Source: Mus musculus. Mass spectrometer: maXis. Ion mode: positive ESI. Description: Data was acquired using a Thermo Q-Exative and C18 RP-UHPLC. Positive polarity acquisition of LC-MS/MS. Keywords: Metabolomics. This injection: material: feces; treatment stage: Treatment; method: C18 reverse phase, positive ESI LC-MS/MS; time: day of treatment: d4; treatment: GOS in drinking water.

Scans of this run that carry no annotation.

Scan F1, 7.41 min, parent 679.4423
108.0841 | 441,
116.0805 | 496,
175.1306 | 391,
181.0780 | 397,
259.1204 | 397,
282.0048 | 474,
349.3122 | 380,
376.2246 | 430,
474.8343 | 430,
487.3042 | 380,
676.4311 | 463,
676.9333 | 628,
677.4100 | 457,
679.4410 | 10000

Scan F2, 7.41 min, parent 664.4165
131.0724 | 422,
218.1137 | 465,
233.1705 | 422,
336.1770 | 639,
435.2199 | 417,
449.2597 | 470,
599.8784 | 676,
628.9059 | 444,
629.4232 | 417,
635.4228 | 1304,
635.9110 | 956,
662.3204 | 570,
662.3978 | 9797,
664.4160 | 10000

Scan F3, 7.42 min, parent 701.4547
95.0500 | 718,
102.0650 | 633,
115.0760 | 616,
203.1111 | 641,
343.2197 | 735,
355.2073 | 607,
425.2578 | 599,
448.8238 | 582,
492.7789 | 616,
612.4043 | 1531,
612.9175 | 582,
698.4365 | 761,
698.9582 | 710,
701.4512 | 10000

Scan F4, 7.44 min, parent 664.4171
117.0881 | 438,
301.1370 | 554,
356.2195 | 517,
373.1385 | 401,
419.1918 | 390,
504.3280 | 411,
529.3273 | 406,
628.3992 | 469,
628.9074 | 506,
629.8619 | 401,
635.4095 | 485,
635.9301 | 459,
662.3978 | 3770,
664.4193 | 10000

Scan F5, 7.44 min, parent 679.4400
194.1212 | 590,
210.1462 | 528,
245.0478 | 520,
404.6673 | 528,
408.1981 | 535,
485.3226 | 535,
505.7934 | 543,
523.3118 | 706,
580.7471 | 543,
587.3434 | 535,
609.3757 | 543,
612.3856 | 528,
677.4457 | 683,
679.4407 | 10000

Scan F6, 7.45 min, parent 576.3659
297.2376 | 558,
301.1350 | 877,
322.2758 | 601,
355.3871 | 436,
371.2286 | 472,
433.2314 | 436,
476.1000 | 448,
518.6505 | 497,
540.3531 | 1258,
540.8483 | 1013,
541.3531 | 534,
547.3658 | 822,
547.8569 | 920,
576.3638 | 10000

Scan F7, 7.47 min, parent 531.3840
187.0981 | 274,
271.1744 | 285,
311.2630 | 289,
399.9622 | 270,
487.3254 | 289,
495.6025 | 316,
496.3268 | 4226,
496.8329 | 1357,
497.3267 | 437,
497.8775 | 319,
498.3413 | 281,
506.8177 | 334,
525.5836 | 316,
531.3855 | 10000

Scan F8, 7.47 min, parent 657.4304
180.0859 | 859,
219.1128 | 785,
310.2012 | 774,
320.1569 | 806,
346.2537 | 742,
390.2300 | 742,
441.2249 | 827,
544.0272 | 732,
611.2518 | 827,
621.4235 | 944,
621.9290 | 732,
655.3261 | 1082,
655.3946 | 965,
657.4296 | 10000

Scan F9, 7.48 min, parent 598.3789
117.0914 | 205,
175.1339 | 171,
297.2426 | 181,
303.1462 | 159,
361.1841 | 162,
391.1967 | 148,
419.2357 | 183,
477.2748 | 140,
562.3641 | 329,
562.8688 | 135,
569.3812 | 338,
569.8732 | 424,
570.3768 | 214,
598.3784 | 10000

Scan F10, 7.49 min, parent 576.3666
108.0841 | 208,
277.1750 | 215,
301.1472 | 343,
317.1638 | 410,
399.1754 | 212,
433.2337 | 222,
491.2773 | 217,
540.3621 | 230,
540.8652 | 284,
541.3567 | 222,
547.3711 | 674,
547.8632 | 408,
551.3304 | 329,
576.3653 | 10000

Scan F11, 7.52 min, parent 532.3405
83.0831 | 989,
236.9196 | 964,
251.0875 | 886,
277.0823 | 924,
348.2058 | 1081,
399.3463 | 950,
410.8331 | 898,
487.5544 | 1003,
496.3287 | 8748,
496.8299 | 3359,
496.8868 | 938,
497.3322 | 1601,
498.3458 | 1146,
532.3389 | 10000

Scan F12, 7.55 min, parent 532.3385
115.0781 | 1217,
121.1071 | 1417,
173.0867 | 1134,
227.1030 | 1217,
447.3047 | 1784,
453.7267 | 1151,
496.3305 | 3318,
496.6601 | 1501,
496.8302 | 3185,
497.3421 | 2134,
503.3017 | 1183,
529.0255 | 1084,
529.4142 | 1134,
532.3408 | 10000

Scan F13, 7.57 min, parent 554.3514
97.0260 | 372,
117.0941 | 685,
157.0865 | 310,
267.1899 | 421,
309.2383 | 326,
389.2168 | 347,
389.2577 | 396,
447.2836 | 372,
495.3437 | 359,
505.3082 | 388,
518.3467 | 487,
525.3431 | 834,
526.3552 | 372,
554.3519 | 10000

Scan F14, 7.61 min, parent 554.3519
165.0841 | 490,
228.1169 | 476,
313.1984 | 655,
316.7759 | 503,
333.2243 | 476,
348.2132 | 543,
363.8654 | 483,
463.8606 | 476,
494.3154 | 510,
516.5486 | 556,
516.8785 | 543,
525.3513 | 1138,
526.8466 | 476,
554.3511 | 10000

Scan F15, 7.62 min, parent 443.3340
91.0519 | 523,
95.0890 | 336,
107.0840 | 341,
109.1017 | 373,
121.1005 | 397,
143.0865 | 369,
171.1097 | 303,
189.0965 | 303,
240.0386 | 308,
244.1928 | 345,
256.1910 | 322,
395.2849 | 308,
404.7032 | 341,
443.3335 | 10000

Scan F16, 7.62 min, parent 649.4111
99.0797 | 487,
108.0820 | 528,
205.1617 | 494,
256.1529 | 521,
335.2530 | 1069,
336.2589 | 575,
371.2534 | 508,
584.3771 | 514,
613.4023 | 2708,
613.8997 | 2036,
614.3978 | 995,
614.9109 | 690,
620.4038 | 656,
649.4127 | 10000

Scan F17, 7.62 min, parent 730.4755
87.0450 | 403,
115.0725 | 397,
177.0557 | 418,
323.8596 | 423,
378.0081 | 397,
387.2511 | 366,
458.8095 | 428,
513.3232 | 686,
528.6597 | 397,
641.4451 | 748,
642.4413 | 490,
701.4093 | 382,
726.9487 | 598,
730.4730 | 10000

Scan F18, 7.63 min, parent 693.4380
89.0616 | 506,
108.0882 | 427,
116.0805 | 409,
133.0844 | 480,
217.0990 | 423,
222.0359 | 304,
325.1833 | 370,
379.2039 | 396,
581.3604 | 339,
657.4266 | 462,
664.4284 | 739,
664.9330 | 656,
672.7151 | 308,
693.4384 | 10000

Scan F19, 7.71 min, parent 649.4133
115.0771 | 284,
117.0903 | 362,
217.0345 | 261,
289.1311 | 350,
323.1910 | 374,
327.2313 | 268,
335.2523 | 494,
348.2809 | 599,
463.2529 | 404,
591.7309 | 447,
620.4096 | 1039,
620.9056 | 323,
626.3661 | 268,
649.4117 | 10000

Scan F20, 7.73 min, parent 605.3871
165.0945 | 316,
175.1338 | 259,
185.0995 | 172,
233.1759 | 219,
317.1569 | 292,
331.2264 | 240,
335.2477 | 172,
375.1991 | 333,
433.2433 | 335,
547.6909 | 244,
576.3860 | 530,
576.8801 | 259,
577.3829 | 217,
605.3866 | 10000

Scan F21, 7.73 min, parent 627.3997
103.0381 | 490,
109.0659 | 196,
218.9335 | 285,
301.1415 | 336,
321.2355 | 210,
361.1818 | 215,
401.2035 | 202,
419.2293 | 326,
530.7277 | 223,
598.3962 | 643,
598.8973 | 498,
624.0369 | 417,
625.0414 | 202,
627.3992 | 10000

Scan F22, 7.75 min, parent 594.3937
87.0432 | 8466,
99.0805 | 7153,
117.0904 | 7959,
157.1198 | 6936,
307.2147 | 8394,
311.2605 | 6715,
375.2030 | 8690,
433.2436 | 7887,
473.2740 | 6570,
491.2847 | 10000,
525.3512 | 7808,
533.6765 | 8466,
592.3571 | 8611,
594.3914 | 6787

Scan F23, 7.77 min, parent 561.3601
87.0432 | 873,
108.0840 | 860,
117.9621 | 873,
240.9188 | 1085,
273.1730 | 873,
308.2225 | 1151,
308.9047 | 1335,
325.2133 | 1058,
502.9671 | 1243,
503.3149 | 979,
525.3496 | 4656,
525.8502 | 2341,
526.8745 | 1164,
561.3591 | 10000

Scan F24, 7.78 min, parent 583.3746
301.1407 | 411,
307.2241 | 784,
331.1694 | 373,
331.2084 | 433,
352.2235 | 364,
389.2187 | 343,
447.2555 | 381,
547.3542 | 368,
547.8700 | 428,
554.3663 | 570,
555.3824 | 518,
563.3405 | 463,
580.3564 | 399,
583.3724 | 10000

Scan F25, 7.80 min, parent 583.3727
103.0373 | 267,
108.0902 | 267,
241.0343 | 252,
301.1328 | 357,
322.3944 | 271,
331.1730 | 293,
331.2132 | 376,
445.2760 | 242,
528.0065 | 439,
554.3729 | 465,
554.8731 | 436,
555.3751 | 373,
558.0178 | 306,
583.3715 | 10000

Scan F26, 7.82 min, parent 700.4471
87.0432 | 414,
115.0717 | 585,
164.9359 | 373,
188.0781 | 347,
228.1619 | 347,
373.2391 | 657,
389.2447 | 352,
492.7474 | 393,
609.3705 | 373,
641.7712 | 347,
664.4496 | 874,
664.9352 | 828,
665.4746 | 362,
700.4448 | 10000

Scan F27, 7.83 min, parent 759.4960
99.0786 | 439,
117.0900 | 656,
175.1327 | 430,
313.1964 | 416,
471.3594 | 421,
523.2724 | 434,
664.4260 | 837,
665.4443 | 452,
670.4564 | 1004,
718.4579 | 529,
729.8596 | 403,
755.9775 | 814,
756.4622 | 470,
759.4959 | 10000

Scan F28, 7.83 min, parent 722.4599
99.0865 | 302,
137.1078 | 338,
164.9233 | 314,
217.0990 | 266,
332.8979 | 266,
435.2144 | 290,
539.7883 | 302,
686.4066 | 278,
693.4523 | 767,
693.5710 | 314,
693.9641 | 349,
714.4103 | 310,
720.9485 | 401,
722.4598 | 10000

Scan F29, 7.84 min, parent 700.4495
103.0372 | 272,
131.0700 | 325,
133.0818 | 272,
215.1439 | 222,
327.2268 | 331,
558.9144 | 215,
565.3140 | 290,
612.4120 | 219,
613.4213 | 247,
644.0107 | 219,
664.4370 | 368,
671.4435 | 287,
686.0733 | 215,
700.4456 | 10000

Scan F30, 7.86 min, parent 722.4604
87.0451 | 295,
103.0395 | 299,
233.1823 | 400,
255.1581 | 415,
327.2252 | 456,
373.2347 | 340,
374.2310 | 516,
609.3433 | 299,
686.9434 | 359,
689.9269 | 359,
693.9499 | 512,
694.4587 | 363,
720.9592 | 318,
722.4604 | 10000

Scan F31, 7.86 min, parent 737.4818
86.0925 | 258,
120.0789 | 309,
159.1188 | 214,
166.1203 | 243,
175.1343 | 227,
263.1399 | 318,
346.2690 | 224,
583.1020 | 284,
700.4597 | 217,
706.9227 | 224,
730.5581 | 287,
733.9500 | 425,
735.5148 | 262,
737.4827 | 10000

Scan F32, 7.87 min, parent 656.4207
108.0858 | 361,
117.0910 | 931,
233.1743 | 218,
255.1551 | 208,
361.1819 | 220,
373.2344 | 208,
378.3394 | 230,
574.4123 | 191,
596.4137 | 210,
596.7153 | 294,
620.4124 | 423,
627.4222 | 562,
627.9011 | 356,
656.4193 | 10000

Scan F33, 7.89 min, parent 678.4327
99.0800 | 201,
108.0862 | 377,
117.0902 | 273,
175.1389 | 294,
343.2234 | 152,
351.2486 | 294,
352.2544 | 159,
373.2332 | 162,
405.2093 | 164,
633.0338 | 220,
642.4193 | 164,
649.4365 | 273,
649.9241 | 377,
678.4348 | 10000

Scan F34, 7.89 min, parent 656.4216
87.0425 | 340,
117.0936 | 249,
233.1791 | 175,
327.2190 | 176,
361.1825 | 148,
371.2429 | 184,
593.3435 | 200,
596.0504 | 293,
596.3995 | 204,
620.4161 | 207,
627.4168 | 561,
627.9209 | 547,
654.4139 | 139,
656.4211 | 10000

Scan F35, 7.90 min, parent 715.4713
108.0841 | 364,
157.1041 | 615,
177.0956 | 456,
306.2817 | 702,
308.2905 | 594,
373.2352 | 364,
401.2554 | 420,
537.3218 | 512,
551.3080 | 435,
617.9792 | 451,
711.9465 | 430,
712.4487 | 681,
713.4808 | 405,
715.4700 | 10000

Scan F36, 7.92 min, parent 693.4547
116.0826 | 399,
117.0939 | 364,
255.0563 | 535,
321.2109 | 657,
333.1626 | 399,
339.2223 | 525,
656.4153 | 687,
656.9218 | 555,
660.1009 | 389,
689.9346 | 728,
690.4214 | 611,
690.9185 | 475,
691.4463 | 808,
693.4548 | 10000

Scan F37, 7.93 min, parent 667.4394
103.0407 | 7367,
104.0427 | 4545,
115.0781 | 7654,
117.0916 | 8565,
118.0938 | 5262,
175.1301 | 5839,
255.1642 | 5215,
347.1722 | 6700,
405.2085 | 5646,
463.2485 | 4881,
464.2921 | 5312,
521.2948 | 10000,
579.3342 | 9520,
664.4087 | 6220

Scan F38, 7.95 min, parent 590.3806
60.9690 | 992,
131.0722 | 1241,
189.0772 | 980,
219.1364 | 856,
330.3815 | 869,
389.8528 | 881,
411.3674 | 1948,
429.3709 | 1030,
477.2491 | 881,
528.8147 | 1055,
554.3664 | 5581,
554.8703 | 3872,
555.3741 | 1179,
590.3796 | 10000

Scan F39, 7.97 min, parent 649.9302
115.0746 | 585,
117.0903 | 680,
138.9997 | 576,
197.8864 | 619,
217.1573 | 576,
281.1538 | 602,
339.2141 | 994,
382.8335 | 707,
508.9273 | 646,
609.3948 | 593,
612.3892 | 619,
635.3259 | 593,
648.3965 | 872,
649.9310 | 10000

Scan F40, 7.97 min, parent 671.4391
89.0615 | 934,
120.0679 | 834,
175.1374 | 1379,
180.0854 | 823,
199.0740 | 812,
315.2102 | 868,
484.2760 | 890,
634.4103 | 3081,
634.9128 | 3115,
635.4042 | 2036,
635.9055 | 1124,
663.0870 | 812,
669.6552 | 856,
671.4390 | 10000

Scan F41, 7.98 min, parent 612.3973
88.0550 | 519,
123.0751 | 480,
253.1706 | 460,
287.1993 | 480,
331.2045 | 519,
419.2704 | 513,
432.1228 | 486,
552.3721 | 546,
552.7157 | 486,
576.8839 | 664,
583.3920 | 776,
583.8915 | 736,
609.3898 | 460,
612.3915 | 10000

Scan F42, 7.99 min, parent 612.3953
87.0469 | 354,
117.0914 | 378,
130.0977 | 359,
203.0854 | 354,
206.1338 | 363,
358.3951 | 340,
460.2923 | 363,
552.3530 | 502,
576.3191 | 373,
583.3881 | 1693,
583.8926 | 674,
584.4119 | 344,
584.8862 | 359,
612.3935 | 10000

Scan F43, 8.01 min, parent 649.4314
244.1649 | 1313,
263.9490 | 1246,
313.2040 | 1501,
331.2123 | 1177,
337.1075 | 1194,
448.2637 | 1707,
591.3873 | 1860,
612.4032 | 2252,
612.9020 | 2286,
625.7121 | 1212,
645.9125 | 1621,
647.3890 | 1501,
647.4382 | 1433,
649.4293 | 10000

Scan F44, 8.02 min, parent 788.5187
102.0650 | 398,
112.9915 | 403,
118.0917 | 403,
133.0863 | 489,
175.1331 | 704,
227.1152 | 517,
331.2070 | 449,
571.3573 | 432,
620.0613 | 415,
699.4734 | 699,
699.9769 | 648,
785.0042 | 432,
786.4791 | 557,
788.5178 | 10000

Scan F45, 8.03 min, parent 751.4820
115.0742 | 276,
116.9819 | 388,
117.0880 | 456,
133.0870 | 464,
157.1092 | 288,
157.1262 | 464,
175.1331 | 360,
180.0842 | 292,
308.2679 | 296,
447.2994 | 436,
720.9020 | 292,
722.4771 | 620,
722.9713 | 464,
751.4830 | 10000

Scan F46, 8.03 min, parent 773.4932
99.0800 | 415,
103.0381 | 425,
117.0915 | 555,
331.2173 | 358,
345.2334 | 435,
361.1970 | 373,
389.2371 | 461,
447.2898 | 363,
479.2552 | 358,
555.7933 | 378,
683.4020 | 461,
724.4505 | 420,
737.4571 | 363,
773.4926 | 10000

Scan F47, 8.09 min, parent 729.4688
99.0833 | 178,
115.0737 | 164,
233.1785 | 180,
325.2091 | 372,
333.1504 | 194,
391.1961 | 158,
479.2709 | 156,
505.3370 | 182,
651.4565 | 160,
700.4709 | 382,
700.9557 | 288,
701.4785 | 413,
720.6986 | 192,
729.4668 | 10000

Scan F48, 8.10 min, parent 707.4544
87.0461 | 132,
117.0930 | 172,
175.1297 | 147,
289.1255 | 168,
347.1629 | 277,
389.2553 | 142,
405.2131 | 125,
579.3227 | 127,
671.4623 | 143,
678.4531 | 296,
678.9481 | 278,
679.4478 | 327,
705.4458 | 160,
707.4550 | 10000

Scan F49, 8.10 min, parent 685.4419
108.0854 | 165,
117.0906 | 110,
175.1339 | 118,
186.1293 | 139,
303.1480 | 157,
361.1796 | 167,
419.2277 | 175,
621.4119 | 111,
625.4024 | 123,
649.4227 | 128,
656.4363 | 250,
656.9404 | 359,
682.4290 | 126,
685.4413 | 10000

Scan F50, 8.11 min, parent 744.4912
87.0450 | 398,
109.0744 | 349,
131.0673 | 521,
157.1287 | 340,
158.9683 | 308,
176.1390 | 299,
233.1742 | 317,
563.3640 | 353,
707.4519 | 738,
707.9403 | 367,
708.4276 | 367,
708.4691 | 616,
741.4586 | 661,
744.4893 | 10000

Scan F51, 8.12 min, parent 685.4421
115.0781 | 182,
117.0890 | 134,
131.0723 | 215,
157.1064 | 152,
233.1725 | 161,
303.1411 | 137,
325.2139 | 151,
361.1797 | 270,
389.2491 | 208,
593.3535 | 151,
656.4439 | 412,
656.9401 | 160,
657.4316 | 270,
685.4417 | 10000

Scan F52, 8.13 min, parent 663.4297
107.9684 | 125,
117.0908 | 154,
175.1342 | 150,
233.1737 | 252,
309.2321 | 172,
337.2629 | 136,
371.2439 | 141,
375.2074 | 204,
376.2014 | 226,
607.3735 | 238,
634.4230 | 601,
634.9316 | 266,
635.4266 | 223,
663.4280 | 10000

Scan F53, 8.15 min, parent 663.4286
99.0813 | 161,
101.0953 | 168,
103.0388 | 175,
137.1055 | 180,
175.1313 | 151,
351.2530 | 132,
375.1968 | 200,
389.2518 | 149,
491.2911 | 129,
634.4238 | 233,
634.9263 | 361,
635.4363 | 256,
637.4227 | 157,
663.4291 | 10000

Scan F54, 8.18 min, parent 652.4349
103.0367 | 10000,
117.0903 | 6299,
255.1528 | 6644,
325.2050 | 6590,
375.1987 | 8095,
433.2405 | 8380,
434.2407 | 5837,
491.2851 | 7743,
549.3278 | 6996,
583.3883 | 6881,
596.0509 | 6590,
596.3820 | 6820,
607.3715 | 5722,
649.4372 | 5722

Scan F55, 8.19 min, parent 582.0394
131.0654 | 2581,
177.1404 | 2358,
245.1068 | 2707,
249.2040 | 2198,
277.1020 | 2198,
321.8912 | 2229,
325.2093 | 2517,
335.1830 | 2198,
502.3028 | 2707,
542.8460 | 2389,
549.3395 | 2229,
579.3596 | 3632,
580.3621 | 2866,
582.0367 | 10000

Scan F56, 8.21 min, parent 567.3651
117.0907 | 1824,
158.9621 | 3209,
194.1082 | 1487,
196.0871 | 1385,
226.9558 | 1994,
281.0408 | 1351,
300.8887 | 1909,
312.1825 | 2146,
327.2383 | 1942,
389.2463 | 1790,
447.2993 | 1369,
563.3670 | 1351,
564.3132 | 1588,
567.3632 | 10000

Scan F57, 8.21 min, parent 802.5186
103.0374 | 421,
108.0861 | 758,
137.1311 | 333,
157.1200 | 338,
206.1424 | 416,
226.9519 | 357,
373.2365 | 411,
374.2337 | 381,
447.2968 | 597,
505.3285 | 392,
537.2748 | 685,
683.4270 | 406,
799.4796 | 396,
802.5129 | 10000

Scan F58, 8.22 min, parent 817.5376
81.0695 | 511,
117.0931 | 518,
137.1358 | 567,
186.1231 | 505,
313.1949 | 450,
447.2818 | 530,
448.3058 | 684,
564.8564 | 437,
729.0099 | 764,
813.5103 | 647,
814.5139 | 487,
815.5042 | 481,
815.9889 | 949,
817.5369 | 10000

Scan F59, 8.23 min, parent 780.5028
85.0260 | 267,
99.0846 | 400,
103.0455 | 302,
117.0891 | 618,
175.1318 | 369,
236.1675 | 270,
341.1848 | 274,
373.2314 | 530,
377.1754 | 348,
389.2506 | 337,
751.4895 | 607,
751.9976 | 425,
777.1614 | 277,
780.5019 | 10000

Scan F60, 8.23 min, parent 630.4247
117.0535 | 9165,
117.0909 | 7275,
157.1264 | 6943,
175.1347 | 5942,
331.1725 | 7612,
350.3013 | 5444,
371.2096 | 6387,
389.2151 | 9556,
458.8055 | 5391,
503.2796 | 6445,
505.2974 | 7056,
553.3077 | 5776,
563.3408 | 10000,
627.3969 | 5610

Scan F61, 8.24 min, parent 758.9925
117.0919 | 405,
137.1102 | 200,
186.1259 | 321,
211.1128 | 217,
229.0849 | 185,
255.1634 | 289,
449.2346 | 200,
505.3198 | 210,
670.5207 | 185,
674.1134 | 190,
729.4878 | 207,
729.9951 | 225,
731.0016 | 276,
758.9890 | 10000

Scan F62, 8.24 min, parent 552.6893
117.0937 | 2551,
203.1423 | 1377,
233.1757 | 1437,
280.9110 | 1356,
368.1823 | 1660,
437.2486 | 1882,
440.2710 | 1842,
440.7867 | 1599,
485.3562 | 1437,
497.2859 | 1437,
528.3492 | 1559,
549.9973 | 1458,
550.4064 | 1660,
552.6826 | 10000

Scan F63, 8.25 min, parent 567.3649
81.0785 | 1854,
87.0444 | 2136,
99.0787 | 2277,
117.0915 | 2910,
151.0683 | 1714,
158.9959 | 1643,
163.0006 | 3169,
252.1377 | 1996,
322.8702 | 2324,
461.2735 | 1620,
503.9934 | 2253,
505.3466 | 1902,
564.6785 | 1691,
567.3583 | 10000

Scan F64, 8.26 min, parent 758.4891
117.0913 | 281,
147.0635 | 166,
157.1231 | 283,
175.1318 | 304,
311.1593 | 142,
331.2101 | 159,
450.2408 | 193,
729.4884 | 352,
729.9927 | 295,
730.4852 | 171,
739.5040 | 148,
755.4643 | 230,
756.9728 | 151,
758.4879 | 10000

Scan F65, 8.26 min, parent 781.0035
115.0709 | 434,
117.0943 | 426,
177.1167 | 307,
233.1708 | 409,
503.3349 | 319,
523.3135 | 353,
609.3505 | 349,
639.3858 | 421,
725.4407 | 315,
748.4676 | 396,
751.4958 | 392,
778.9840 | 447,
779.4290 | 366,
781.0026 | 10000

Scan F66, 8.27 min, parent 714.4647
101.0993 | 176,
108.0850 | 202,
175.1326 | 266,
247.8284 | 180,
273.1815 | 193,
315.1858 | 213,
373.2365 | 182,
447.2960 | 197,
536.3297 | 176,
651.3792 | 180,
659.7538 | 180,
678.9425 | 234,
712.4224 | 176,
714.4616 | 10000

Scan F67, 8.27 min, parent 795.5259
117.0912 | 712,
157.1064 | 354,
203.1394 | 332,
363.1680 | 375,
382.1589 | 422,
429.2765 | 447,
456.1605 | 349,
659.2864 | 490,
755.3852 | 349,
758.4868 | 354,
791.9821 | 520,
792.4951 | 545,
793.4915 | 349,
795.5225 | 10000

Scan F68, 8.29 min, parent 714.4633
108.0883 | 124,
117.0913 | 258,
157.1205 | 130,
175.1304 | 122,
186.1232 | 121,
205.1115 | 133,
233.1732 | 211,
361.1808 | 165,
535.2986 | 121,
685.4573 | 238,
685.5267 | 152,
685.9625 | 126,
711.4338 | 151,
714.4617 | 10000

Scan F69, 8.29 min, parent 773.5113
117.0909 | 444,
158.1022 | 255,
175.1314 | 338,
543.6517 | 269,
595.3469 | 242,
654.4440 | 265,
706.2985 | 252,
736.4837 | 318,
736.9930 | 385,
755.1122 | 454,
769.4830 | 504,
769.9821 | 968,
770.4790 | 292,
773.5106 | 10000

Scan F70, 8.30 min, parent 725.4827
103.0398 | 6489,
117.0908 | 10000,
157.1036 | 6962,
163.0968 | 4567,
403.1869 | 4423,
405.2101 | 5728,
447.2852 | 4604,
463.2439 | 5111,
521.2929 | 8156,
579.3417 | 4785,
637.3681 | 9135,
692.4490 | 4638,
696.4195 | 5362,
723.4586 | 4856

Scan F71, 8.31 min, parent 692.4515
108.0862 | 199,
115.0741 | 277,
117.0911 | 276,
157.0965 | 143,
175.1313 | 216,
233.1718 | 253,
317.1532 | 253,
375.1982 | 151,
448.2977 | 164,
663.4429 | 645,
663.9482 | 521,
664.4371 | 178,
689.4387 | 183,
692.4509 | 10000

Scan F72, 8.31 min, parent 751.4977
117.0917 | 388,
124.0808 | 249,
157.1231 | 270,
313.2001 | 315,
319.1725 | 321,
437.1988 | 246,
667.4261 | 285,
685.9540 | 306,
714.4595 | 428,
714.9642 | 488,
715.4791 | 273,
747.4532 | 282,
747.9702 | 315,
751.4971 | 10000

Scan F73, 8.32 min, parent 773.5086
80.9532 | 382,
117.0867 | 512,
175.1355 | 558,
233.1770 | 574,
371.2415 | 372,
387.2318 | 372,
405.2195 | 377,
563.3788 | 501,
649.9310 | 362,
736.4775 | 1101,
736.9711 | 765,
769.4904 | 393,
771.4639 | 362,
773.5096 | 10000

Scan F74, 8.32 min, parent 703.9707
103.0374 | 10000,
115.0752 | 3770,
117.0923 | 4455,
147.0645 | 3800,
285.1277 | 4798,
313.1989 | 3626,
419.2263 | 5397,
477.2652 | 7514,
535.3139 | 3626,
593.3444 | 4883,
651.3903 | 7739,
700.4364 | 3370,
700.4728 | 5284,
701.4752 | 3514

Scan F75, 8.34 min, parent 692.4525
103.0382 | 128,
108.0865 | 180,
157.1205 | 133,
158.9638 | 106,
332.2103 | 109,
357.1867 | 142,
375.2013 | 273,
549.3319 | 145,
656.4267 | 103,
663.4456 | 191,
663.9518 | 155,
664.4648 | 114,
665.4208 | 112,
692.4509 | 10000

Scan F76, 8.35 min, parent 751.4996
131.0709 | 734,
186.1168 | 291,
247.1615 | 439,
343.2152 | 261,
410.3109 | 265,
482.9099 | 261,
641.1143 | 338,
646.4457 | 280,
694.1262 | 280,
714.4694 | 363,
714.9625 | 396,
715.4735 | 323,
749.5081 | 505,
751.4973 | 10000

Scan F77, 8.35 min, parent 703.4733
103.0393 | 5805,
117.0910 | 8519,
163.0070 | 4575,
327.2269 | 4575,
361.1865 | 8937,
373.2316 | 6143,
477.2639 | 5000,
521.3236 | 5171,
535.3129 | 10000,
593.3474 | 6185,
644.7595 | 4366,
659.2916 | 4408,
670.4272 | 5084,
701.4088 | 4871

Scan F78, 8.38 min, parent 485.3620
147.1200 | 416,
180.1468 | 473,
189.1989 | 382,
230.1798 | 376,
247.1576 | 433,
256.1705 | 376,
256.2755 | 393,
260.1022 | 370,
304.2067 | 427,
325.2131 | 393,
397.0757 | 399,
417.2319 | 393,
483.3819 | 929,
485.3629 | 10000

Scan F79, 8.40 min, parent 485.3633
149.0555 | 418,
164.9297 | 387,
184.9900 | 425,
256.2663 | 418,
257.2442 | 425,
258.0803 | 393,
305.1128 | 495,
318.1316 | 425,
325.2006 | 393,
390.0682 | 399,
438.2769 | 399,
467.3409 | 406,
483.3873 | 1014,
485.3625 | 10000

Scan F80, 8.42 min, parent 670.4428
175.1331 | 251,
331.1727 | 266,
389.2265 | 170,
419.2674 | 166,
447.2731 | 198,
505.3733 | 198,
610.0753 | 239,
611.0781 | 193,
641.4365 | 634,
641.9416 | 476,
642.4438 | 359,
667.4081 | 258,
668.4030 | 164,
670.4412 | 10000

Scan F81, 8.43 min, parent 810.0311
105.0723 | 240,
117.0934 | 540,
122.0662 | 232,
133.0863 | 340,
215.1529 | 243,
313.1963 | 286,
353.2984 | 317,
447.2962 | 300,
485.3576 | 246,
621.4308 | 235,
681.4369 | 275,
781.0248 | 243,
783.4673 | 260,
810.0303 | 10000

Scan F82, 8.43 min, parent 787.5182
79.0743 | 194,
115.0727 | 204,
117.0913 | 334,
137.1067 | 328,
175.1351 | 237,
233.1737 | 275,
235.1179 | 196,
313.1974 | 263,
333.1541 | 296,
389.2535 | 304,
565.3292 | 232,
759.5239 | 263,
784.5497 | 202,
787.5154 | 10000

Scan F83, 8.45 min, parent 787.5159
175.1366 | 313,
244.1597 | 161,
291.2156 | 148,
333.1621 | 272,
389.2574 | 309,
404.1109 | 159,
447.3021 | 172,
545.3724 | 148,
623.3594 | 159,
720.2462 | 148,
726.9734 | 155,
758.6458 | 215,
758.9984 | 180,
787.5148 | 10000

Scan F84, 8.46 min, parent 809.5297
99.0855 | 478,
108.0849 | 392,
115.0781 | 392,
133.0862 | 397,
175.1335 | 681,
291.2155 | 445,
300.1674 | 402,
435.2275 | 515,
447.3013 | 590,
581.3700 | 703,
707.4440 | 402,
755.4738 | 413,
780.5198 | 633,
809.5287 | 10000

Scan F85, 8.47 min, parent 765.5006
87.0456 | 214,
99.0792 | 241,
108.0845 | 186,
117.0911 | 309,
175.1349 | 243,
233.1772 | 234,
289.1320 | 181,
695.4349 | 175,
729.9724 | 155,
736.4893 | 302,
737.0102 | 224,
737.4940 | 127,
753.4647 | 224,
765.5014 | 10000

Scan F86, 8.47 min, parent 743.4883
103.0388 | 169,
108.0861 | 391,
117.0907 | 226,
175.1345 | 306,
327.2263 | 132,
419.2325 | 131,
535.3167 | 154,
593.3483 | 129,
683.7695 | 170,
683.8005 | 125,
697.4379 | 123,
714.4662 | 271,
714.9787 | 139,
743.4884 | 10000

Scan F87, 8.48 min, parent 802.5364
117.0936 | 394,
133.0866 | 345,
233.1734 | 479,
331.2037 | 234,
389.2464 | 279,
421.2511 | 463,
742.8373 | 229,
765.4922 | 292,
766.5122 | 239,
799.0049 | 245,
799.0520 | 334,
799.5009 | 302,
800.4966 | 239,
802.5369 | 10000

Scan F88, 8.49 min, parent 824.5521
108.0888 | 602,
115.0745 | 475,
157.1098 | 529,
158.0806 | 438,
175.1315 | 615,
186.1351 | 670,
380.2515 | 432,
406.3248 | 517,
462.2806 | 444,
817.1923 | 542,
820.5250 | 548,
822.0381 | 444,
822.9934 | 633,
824.5520 | 10000

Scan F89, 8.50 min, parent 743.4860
89.0619 | 143,
103.0393 | 179,
103.0761 | 162,
108.0857 | 379,
117.0923 | 132,
166.0874 | 168,
175.1326 | 202,
389.2465 | 178,
419.2274 | 130,
710.4363 | 135,
714.4781 | 254,
714.9790 | 155,
715.9821 | 159,
743.4863 | 10000

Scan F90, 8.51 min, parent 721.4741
108.0818 | 104,
115.0758 | 133,
175.1318 | 181,
299.1473 | 120,
317.1552 | 182,
389.2514 | 115,
492.2891 | 139,
503.3078 | 112,
632.0257 | 115,
664.0925 | 180,
692.4626 | 332,
692.9739 | 344,
718.4456 | 209,
721.4738 | 10000

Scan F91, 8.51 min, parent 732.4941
87.0460 | 4966,
103.0406 | 4718,
115.0738 | 5178,
117.0941 | 6101,
147.0670 | 5960,
172.0920 | 5178,
175.1344 | 5604,
389.2573 | 5533,
419.2282 | 8124,
651.3944 | 7486,
652.4001 | 4752,
709.4350 | 10000,
729.4657 | 6953,
730.4932 | 5426
